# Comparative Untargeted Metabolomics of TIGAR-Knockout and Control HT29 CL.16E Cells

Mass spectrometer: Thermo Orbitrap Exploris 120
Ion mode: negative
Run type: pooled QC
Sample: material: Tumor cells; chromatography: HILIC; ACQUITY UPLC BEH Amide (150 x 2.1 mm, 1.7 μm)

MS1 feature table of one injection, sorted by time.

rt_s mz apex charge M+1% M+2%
454 80.0117 1.2e6 - - -
454 766.6823 1.1e6 1 23 28
454 246.9038 1.1e6 - - -
454 872.6470 9.9e5 - - -
454 611.7583 5.3e5 - - -
454 646.7435 5.2e5 - - -
454 700.7106 5.1e5 - - -
454 540.7772 5.0e5 - - -
455 538.7799 3.4e6 - - -
455 424.8282 1.6e6 - - -
455 378.8642 6.9e5 - - -
455 672.7273 5.6e5 1 60 -
455 994.5855 5.6e5 - - -
455 591.7622 4.5e5 1 46 -
455 778.6927 4.3e5 - - -
455 312.8934 6.7e5 - - -
455 477.8104 5.8e5 - - -
455 537.7961 3.9e5 - - -
455 578.7726 2.1e6 1 12 24
455 750.7082 1.8e6 1 20 16
455 312.8749 8.9e5 - - -
455 697.7262 7.6e5 1 54 -
455 770.7047 4.6e5 1 53 -
455 717.7227 4.3e5 - - -
456 284.8983 2.4e6 - - -
456 309.8936 2.1e6 - - -
456 363.8590 1.7e6 1 20 -
456 709.7351 1.1e6 - - -
456 664.7407 8.5e5 1 36 -
456 978.6102 7.6e5 - - -
456 690.7407 5.1e5 - - -
456 269.9010 2.0e6 - - -
456 415.8572 2.0e6 - - -
456 856.6726 1.9e6 1 23 21
456 636.7576 1.2e6 1 35 -
456 328.8882 9.4e5 - - -
456 603.7707 8.6e5 - - -
456 790.7011 6.0e5 - - -
456 384.8540 4.7e5 - - -
456 725.7085 4.1e5 - - -
